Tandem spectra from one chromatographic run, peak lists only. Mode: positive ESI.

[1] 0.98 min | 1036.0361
#mz,Int. (%)
943.9857,100
526.5056,90
527.0070,67
115.0352,59
922.0136,27
944.9888,21
232.9245,10
239.0960,10
527.4911,10
654.9170,10
356.0705,9
149.0103,9
677.9838,8
789.9701,8
1036.0505,8
239.0806,8
489.9780,8
547.0264,8
940.9780,8
209.0564,7
535.4959,7
232.1013,7

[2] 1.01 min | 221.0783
#mz,Int. (%)
221.0786,100
149.0115,8
101.0614,7
166.9084,6
175.0211,6
164.9782,5
167.0319,5
171.0132,5
180.9512,4
130.9999,4
132.9871,4
215.0254,4
203.1459,4
201.9976,3

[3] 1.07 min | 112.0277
#mz,Int. (%)
93.0186,100
97.0272,60
79.0186,39
97.0104,28
99.0202,27
88.0246,27
108.0256,23
84.0150,16
109.0411,15
80.0105,14
107.0105,14
90.0153,14
83.0473,12
75.0374,11
84.0435,11
95.0211,9

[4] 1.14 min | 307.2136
#mz,Int. (%)
171.0126,100
223.1197,61
307.2161,61
153.0019,41
137.0067,28
239.1159,27
224.1197,18
107.0660,12
140.0238,12
155.0222,12
172.0027,10
119.0008,10
170.0322,10
265.0275,8
222.9331,8
305.2427,8
75.0239,7
121.0123,7
211.0220,7
159.8361,6
195.1257,6
249.1775,6

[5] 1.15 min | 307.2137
#mz,Int. (%)
307.2137,100
171.0130,84
223.1189,74
239.1142,47
137.0090,35
224.1177,31
172.0111,20
153.0031,16
155.0138,16
156.0490,14
97.1047,13
172.9812,13
240.1184,11
163.0285,10
128.0435,10
133.0466,10
139.9910,9
194.9936,9
305.2471,8
241.1149,8
289.2149,8
268.2606,7

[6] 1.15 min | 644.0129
#mz,Int. (%)
644.0116,100
263.0467,18
413.9189,16
221.0698,14
277.9756,12
261.0289,12
526.5446,12
581.2214,12
610.4922,12
285.0509,11
513.1403,10
391.2288,9
408.9409,9
483.8217,9
172.9758,8
246.9868,8
459.1959,8
211.9536,8
332.9431,8
515.8759,8
390.8819,7
526.5010,7

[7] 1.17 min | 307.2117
#mz,Int. (%)
307.2141,100
171.0127,86
223.1199,71
239.1129,70
153.0007,29
155.0186,29
173.0127,26
240.1197,16
179.0817,15
305.2483,14
138.0096,14
107.0694,13
137.0069,12
149.0141,11
190.0273,11
200.0534,11
224.1241,11
172.0152,10
292.1949,10
228.9978,9
126.0227,9
241.1076,9

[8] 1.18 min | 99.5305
#mz,Int. (%)
97.0276,100
88.0229,76
96.0086,50
87.0020,20
98.0109,8
95.9914,7

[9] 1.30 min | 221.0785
#mz,Int. (%)
221.0775,100
167.0257,16
180.9599,16
209.0866,15
149.0107,14
174.0514,11
88.0460,8
135.0454,8
81.0713,8
178.9512,7
120.9783,7
127.0568,6
177.0515,6
168.9250,5

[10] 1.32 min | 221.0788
#mz,Int. (%)
221.0794,100
200.1045,10
167.0250,7
155.0392,6
138.0036,6
213.1617,5
199.0255,5
170.9740,4
149.0070,4
110.9960,3

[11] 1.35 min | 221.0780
#mz,Int. (%)
221.0778,100
202.1701,10
113.0535,9
214.9689,8
169.0434,7
167.0799,6
197.0184,6
202.9983,6
218.1540,6
189.0397,5
216.9634,5
131.0055,4
184.9858,4
85.9603,4
188.9756,3
138.9624,3
219.1685,3

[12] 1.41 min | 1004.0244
#mz,Int. (%)
943.9952,100
945.0144,15
356.9135,14
561.4451,10
80.9468,10
640.6429,10
198.0497,9
453.9203,9
737.9365,9
792.0145,9
203.0561,8
946.0211,8
711.6433,8
943.5926,8
666.6393,8
851.4155,8
313.8786,7
477.8011,7
587.3171,7
229.0672,7
644.0782,7
734.7279,7

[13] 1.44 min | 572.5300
#mz,Int. (%)
526.5076,100
527.0154,28
535.5127,14
167.0150,13
247.9330,12
250.9052,11
317.0566,9
385.9858,9
487.8470,9
403.0233,8
125.0406,8
256.9690,8
566.9428,8
149.0182,7
426.9219,7
252.0387,7
424.8871,7
151.0419,7
383.9194,6
523.9578,6
526.9034,6
265.9367,6

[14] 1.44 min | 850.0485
#mz,Int. (%)
808.0031,100
675.9889,22
808.9932,19
246.9173,14
101.9911,10
151.0103,9
245.9492,9
279.0125,9
359.9444,9
398.4543,8
831.7844,8
184.9680,8
698.1996,8
271.9377,7
297.1421,7
360.9171,7
743.7149,7
149.0477,7
319.9702,7
809.9964,7
340.9247,6
530.8652,6

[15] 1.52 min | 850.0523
#mz,Int. (%)
808.0009,100
809.0083,29
245.9362,19
850.0599,15
675.9706,12
451.9674,10
185.0460,9
563.9747,8
726.9142,6
217.0433,6
337.9514,5
315.9440,5
347.9393,5
370.8777,5
733.2438,5
476.2863,5
612.9242,5
809.9751,5
156.0687,5
438.6685,5
238.9922,4
807.1493,4

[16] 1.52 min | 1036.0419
#mz,Int. (%)
526.5079,100
943.9847,65
115.0357,20
527.0075,15
527.5119,14
945.0009,12
259.9657,9
430.0876,9
922.0217,9
130.9967,9
526.3542,8
345.9894,8
383.9128,7
451.4803,7
700.7413,7
701.7568,7
948.4454,7
463.9058,6
260.9687,6
442.4946,6
279.8991,6
383.0438,6

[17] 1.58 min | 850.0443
#mz,Int. (%)
807.9986,100
809.0042,22
850.0358,11
563.9806,5
810.0021,5
315.3813,5
200.8490,5
229.0783,5
131.9539,5
529.2426,5
321.0708,5
431.5005,5
216.9790,4
297.9315,4
583.2103,4
847.8616,4
185.0364,4
342.9451,4
594.3665,4
685.4540,4

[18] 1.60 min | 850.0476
#mz,Int. (%)
807.9971,100
850.0508,26
809.0084,16
675.9890,9
247.9296,9
655.9523,8
616.8074,6
129.0535,6
183.9559,5
246.9252,5
182.9637,5
230.9160,5
245.9257,5
391.9641,5
245.9479,5
391.9347,5
411.8290,5
809.9940,5
328.9669,5
489.9187,5
635.9628,5
695.9965,5

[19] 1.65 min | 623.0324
#mz,Int. (%)
623.0291,100
245.9356,81
540.0079,53
247.9331,38
246.9200,38
243.9412,33
351.9583,29
475.9943,29
393.9724,27
331.9521,26
329.9600,24
477.9856,24
244.9253,23
287.9492,22
289.9409,21
558.0147,21
455.9885,20
204.9732,20
285.9558,20
413.9765,18
274.9294,18
227.9251,16

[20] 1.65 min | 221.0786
#mz,Int. (%)
221.0769,100
211.0873,13
157.9730,8
191.0930,7
180.9987,7
149.0051,6
148.9657,4
174.0923,4
84.9651,4
177.0092,3

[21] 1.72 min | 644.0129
#mz,Int. (%)
644.0143,100
526.5024,50
233.0601,14
348.9239,13
550.0977,13
432.1299,12
533.4446,12
276.9499,10
326.9446,10
370.0138,10
256.9741,10
532.4415,10
446.7894,9
462.9229,9
383.1783,8
528.9235,8
250.9782,8
318.8651,8
353.9695,8
631.6515,8
481.9660,8
452.9539,7

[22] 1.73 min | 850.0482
#mz,Int. (%)
807.9982,100
809.0162,15
227.9268,14
315.9507,14
491.9563,12
245.9535,12
256.9532,12
210.9250,11
850.0436,11
266.9634,11
675.9920,11
193.9794,9
221.0316,9
257.0470,9
563.9671,9
175.9886,9
388.8944,9
162.9976,8
167.9612,8
359.9650,8
526.8588,8
251.9240,8

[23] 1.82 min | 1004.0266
#mz,Int. (%)
943.9879,100
944.9940,18
84.9612,16
944.9433,8
657.9441,8
88.1109,7
385.2379,7
416.7793,6
602.9596,6
641.7966,6
122.0560,6
382.4234,6
395.9091,6
490.9713,6
623.0137,6
828.4904,6
184.9773,6
399.4038,6
612.7735,6
629.6871,6
695.0707,6
315.9473,6

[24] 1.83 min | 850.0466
#mz,Int. (%)
808.0017,100
245.9370,20
850.0438,14
412.8768,9
808.9986,9
543.9594,8
694.0184,8
262.9502,7
497.3683,7
546.9484,7
247.0172,7
256.0049,7
810.0264,7
285.9421,6
232.9233,6
309.9908,6
236.9621,5
243.9395,5
665.5481,5
166.9520,5
450.9568,5
462.0007,5

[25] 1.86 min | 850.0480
#mz,Int. (%)
808.0023,100
809.0185,17
243.9594,12
850.0509,12
212.9174,10
675.9762,9
417.0077,8
809.9885,8
223.9334,8
245.9330,8
574.8386,8
175.9874,8
299.0604,7
543.9538,7
579.6585,7
807.9207,7
360.8501,7
431.9554,7
155.9897,7
221.0787,7
675.1756,7
197.9920,6

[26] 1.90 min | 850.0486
#mz,Int. (%)
807.9955,100
675.9841,36
245.9377,23
185.9476,15
137.9972,14
231.0804,14
808.9955,12
500.8870,12
450.3702,11
695.9988,11
208.9634,10
317.9432,10
232.9115,9
449.9651,9
448.9236,8
578.7151,8
162.0530,8
525.7864,8
463.1335,8
583.9811,8
706.0565,8
157.0437,7

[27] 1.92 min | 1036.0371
#mz,Int. (%)
943.9891,100
526.4993,37
944.9864,26
527.0042,24
115.0344,22
167.0233,15
451.4945,14
442.5066,13
526.7191,12
434.9482,11
130.9999,9
514.9207,9
702.7670,9
922.0129,8
404.4808,8
798.9890,8
986.1344,8
588.0035,8
763.3238,8
465.9298,7
527.4975,7
223.0492,7

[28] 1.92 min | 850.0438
#mz,Int. (%)
807.9977,100
675.9866,47
850.0385,25
809.0040,18
297.9353,18
212.8967,15
245.9376,15
660.8312,13
685.7912,12
657.9753,11
358.9331,11
563.9725,11
635.9498,11
246.9084,10
418.0880,10
342.9271,10
578.3829,9
644.8733,9
810.0107,9
396.8797,9
524.8962,9
195.0193,9

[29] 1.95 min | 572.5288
#mz,Int. (%)
526.5011,100
527.0138,21
247.9366,20
535.5123,17
547.0162,17
255.0016,15
249.8963,10
228.0164,9
322.9207,9
234.9001,9
516.9743,8
371.9417,8
409.1850,8
206.9348,8
325.0598,8
343.9344,8
246.9242,7
508.3531,7
245.9123,7
256.9747,7
327.0962,7
392.9302,7

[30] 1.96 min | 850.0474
#mz,Int. (%)
808.0023,100
245.9377,16
808.9963,16
810.0007,12
431.9402,12
540.0042,10
695.9777,9
452.8592,9
310.7468,8
401.8871,8
667.9729,8
675.9865,8
120.9852,7
228.9128,7
237.9330,7
342.9522,7
369.4421,7
493.8700,7
583.9855,7
376.0261,6
401.9485,6
459.9684,6

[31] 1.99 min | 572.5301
#mz,Int. (%)
526.5056,100
527.0033,26
167.0213,19
535.5193,17
341.9404,15
267.0166,14
240.9790,13
545.9388,12
376.4320,11
320.9808,11
149.0285,10
241.0071,10
320.9257,9
108.9589,9
194.9953,9
392.0648,9
453.0231,9
526.4570,9
439.0307,8
325.0746,8
245.9247,7
298.9749,7

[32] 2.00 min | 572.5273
#mz,Int. (%)
526.5034,100
527.0097,38
535.4789,16
413.0311,15
536.7715,12
510.3304,10
480.8656,10
207.0285,9
425.2028,9
540.4691,9
547.5211,9
224.9903,9
219.0091,8
530.9816,8
80.9455,8
404.9368,8
458.7993,8
206.0036,8
222.0838,8
168.0270,7
274.8822,7
329.1939,7

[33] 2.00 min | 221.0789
#mz,Int. (%)
221.0792,100
125.9887,9
186.0778,8
122.9905,7
135.0656,7
142.0034,7
110.1043,6
200.0985,6
123.0430,6
209.1042,6
187.1103,5
162.0892,4
131.0005,4
167.0400,3

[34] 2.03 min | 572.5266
#mz,Int. (%)
526.5024,100
527.0137,36
261.0824,21
304.0109,17
186.0343,17
556.5193,14
274.9892,14
426.9086,14
509.3067,13
166.9573,13
403.8679,13
219.0656,12
361.6889,12
287.0806,11
409.1488,11
479.9587,11
235.1210,11
535.5137,11
552.0082,11
194.0003,11
148.1191,10
480.0482,10

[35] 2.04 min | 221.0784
#mz,Int. (%)
221.0768,100
149.0107,12
179.0736,10
195.0293,9
87.0433,8
146.8247,6
202.9346,5
214.9511,5
121.0974,5
175.0379,5
164.9474,4
209.0256,4
168.9210,4
163.0362,3

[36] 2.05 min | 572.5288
#mz,Int. (%)
526.5074,100
246.9243,21
536.0146,18
167.0274,17
256.9796,15
268.9725,14
507.5094,14
511.2827,13
299.9010,13
416.9290,12
201.0385,11
258.9610,11
316.9091,11
185.0429,10
299.1312,10
392.9213,10
184.9840,9
188.8729,9
254.9705,9
384.9194,9
389.0241,9
433.9273,9

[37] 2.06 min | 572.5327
#mz,Int. (%)
526.5035,100
149.0098,12
527.5061,12
167.0199,11
441.4673,10
297.0636,9
386.4156,8
191.0243,8
433.9330,8
547.0136,8
183.0055,7
447.9665,7
481.4985,7
215.9763,7
255.0479,7
185.0371,6
330.9821,6
238.9657,6
257.9429,6
130.9977,6
250.9168,6
208.1015,6

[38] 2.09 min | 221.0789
#mz,Int. (%)
221.0790,100
158.0821,8
202.9757,6
164.9849,5
168.0302,5
109.1016,4
171.0127,4
209.0101,4
116.0035,4
126.9913,3
100.9907,3
198.1272,3

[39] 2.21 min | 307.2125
#mz,Int. (%)
171.0156,100
307.2081,90
153.0030,60
239.1135,41
223.1188,31
137.0083,28
155.0197,23
225.1889,18
236.9621,16
172.0212,15
121.1024,14
221.1172,14
140.0231,14
229.1917,14
121.0081,13
233.0576,13
273.0505,12
277.1049,12
273.2583,12
118.9965,11
221.0977,11
305.2546,11

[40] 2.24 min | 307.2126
#mz,Int. (%)
171.0143,100
223.1196,80
307.2157,59
155.0163,44
121.0113,28
137.0068,27
239.1136,25
224.1195,20
168.9339,14
153.0052,13
273.1233,13
240.1108,12
138.0122,12
189.0248,12
196.0276,12
151.0774,11
257.1160,10
271.9640,9
173.0183,9
252.9880,9
84.9575,8
172.0097,8

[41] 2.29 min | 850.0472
#mz,Int. (%)
808.0100,100
675.9852,28
563.9690,18
808.9960,17
617.2520,14
292.0044,13
210.9219,12
249.0478,12
657.0035,10
308.9323,10
232.0276,9
359.9326,9
458.9145,9
277.9948,9
361.9370,9
447.9737,9
559.5397,9
700.9200,9
155.9762,9
246.9168,9
285.0224,9
318.9408,9

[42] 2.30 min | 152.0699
#mz,Int. (%)
152.0722,100
110.0599,20
136.0745,11
84.9584,10
140.0672,9
134.9428,9

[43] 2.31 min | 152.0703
#mz,Int. (%)
152.0728,100
110.0575,15
141.0184,13
93.0334,10
128.0479,9
137.0536,8

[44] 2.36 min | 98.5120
#mz,Int. (%)
96.0096,100
87.0033,74
88.0213,33
79.0232,12
86.0012,11
77.9952,9
88.0092,8

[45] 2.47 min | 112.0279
#mz,Int. (%)
93.0186,100
112.0290,39
88.0358,15
88.0226,15
97.0124,12
79.0189,11
97.0283,11
84.9415,10
90.1117,10
95.0103,9
109.0382,8
90.9479,7

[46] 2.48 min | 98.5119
#mz,Int. (%)
96.0092,100
88.0228,81
87.0030,55
79.0173,38
96.1246,21
90.9478,11

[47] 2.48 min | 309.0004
#mz,Int. (%)
171.0128,100
155.0201,60
239.1137,40
307.2117,33
223.1265,32
307.0070,28
173.0125,21
201.0222,21
291.2450,21
137.0077,19
214.9513,19
85.0672,15
189.0193,14
308.9970,14
119.0061,13
149.0159,12
224.1205,12
141.0025,10
159.0430,10
254.0211,10
268.0075,9
284.9813,9

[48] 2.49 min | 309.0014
#mz,Int. (%)
307.2115,100
223.1191,66
171.0142,40
239.1098,29
152.9998,27
307.0108,19
155.0191,17
121.0098,16
285.0499,11
188.9337,10
240.1120,10
261.0323,10
247.0224,9
119.0001,9
91.0575,9
248.1095,9
154.9829,8
190.0189,8
245.0246,8
95.0828,8
271.0066,8
305.6735,8

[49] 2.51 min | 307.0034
#mz,Int. (%)
307.0060,100
171.0148,87
223.1163,65
137.0081,33
172.0161,23
239.1136,22
131.0044,21
139.0263,18
289.2830,15
152.9993,13
140.0304,12
262.0311,12
155.0224,11
247.9836,11
233.9938,11
244.9971,10
156.9937,9
225.1193,9
237.0329,9
171.0632,9
172.9966,9
177.0079,9

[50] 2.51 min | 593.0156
#mz,Int. (%)
307.0020,100
309.0012,38
308.0071,11
325.0141,6
310.0008,5
358.9912,4

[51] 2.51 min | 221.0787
#mz,Int. (%)
221.0786,100
185.0797,15
175.0112,9
194.1119,9
157.9753,7
202.0836,7
184.0708,6
186.0896,6
156.9941,6
218.0419,6
189.0186,5
186.9615,4
140.9553,4

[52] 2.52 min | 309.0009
#mz,Int. (%)
171.0132,100
153.0036,60
155.0202,41
172.0099,40
223.1199,34
307.2165,26
239.1171,21
306.9965,21
308.9992,19
121.0146,18
286.0515,18
137.0033,16
205.1164,16
120.0822,16
124.9845,15
179.0249,14
213.1680,14
81.0679,14
221.0913,13
183.0681,12
224.1103,12
301.1464,12

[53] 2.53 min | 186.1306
#mz,Int. (%)
163.1156,100
181.1257,50
79.0200,20
127.0946,15
75.0240,10
164.1205,7
93.0352,6
145.1053,6
181.9595,5
131.0061,5
121.0712,5
93.0550,5
89.0403,4
91.0379,4
91.0524,4
149.0576,4

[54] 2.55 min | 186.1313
#mz,Int. (%)
163.1150,100
181.1271,34
145.1056,25
164.1156,15
93.0370,13
182.1315,13
75.0270,13
127.0893,9
139.0771,6
121.0471,5
96.0038,5
152.0589,5
90.0399,5
83.0802,4
135.0870,4
146.1014,4

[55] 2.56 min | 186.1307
#mz,Int. (%)
163.1155,100
181.1271,33
145.1051,25
75.0259,19
79.0210,14
186.1294,11
182.1350,10
164.1165,9
146.1056,7
164.9879,6
156.0625,6
127.0921,6
93.0355,5
107.0503,5
125.9857,5

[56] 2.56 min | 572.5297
#mz,Int. (%)
526.5077,100
167.0217,41
569.3206,29
240.9848,19
547.0170,18
527.0085,17
138.0513,15
427.1441,13
223.8888,12
552.3162,12
291.0014,12
238.9747,11
370.8637,11
269.8621,10
285.0283,10
292.0114,10
295.0815,10
570.3251,10
432.5081,9
547.9724,9
106.9668,9
185.9494,9

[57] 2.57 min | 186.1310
#mz,Int. (%)
163.1147,100
181.1273,56
145.1045,17
93.0367,13
164.1159,12
79.0227,9
186.1284,9
112.0312,8
75.0274,7
83.0845,6
127.0959,6
109.0446,5
181.0323,5
95.0131,5
84.9644,5
80.0602,4
107.0538,4
147.0979,4
154.9427,4
82.9953,4
152.0727,4

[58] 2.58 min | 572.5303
#mz,Int. (%)
526.5061,100
527.0090,36
131.0017,16
169.0181,10
378.8727,8
443.0502,8
147.0986,7
465.9753,7
561.2515,7
84.0794,7
320.9867,7
342.8753,7
463.1461,7
246.9341,6
436.6679,6
537.9869,6
551.5208,6
152.0011,6
155.0834,6
285.9383,6
375.0255,6
376.0355,6

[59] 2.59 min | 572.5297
#mz,Int. (%)
526.5079,100
526.9996,21
149.0134,18
167.0231,14
131.0013,12
247.9269,10
299.9386,9
188.9060,8
199.9288,8
535.5194,7
87.0520,7
171.9509,7
257.0583,6
225.9244,6
455.7296,6
208.0286,6
408.9830,6
507.4820,6
337.8211,6
460.8830,6
479.1251,6
519.9194,6

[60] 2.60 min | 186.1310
#mz,Int. (%)
163.1147,100
181.1260,56
145.1014,22
164.1177,19
79.0203,12
75.0254,11
186.1331,7
127.0961,7
182.1298,7
96.0345,6
93.0315,6
77.0056,5
80.0182,5
183.1356,4
86.0829,4
125.0585,4
165.0000,4

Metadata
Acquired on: maXis 4G
Run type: blank
Title: AMG Bloom Attack
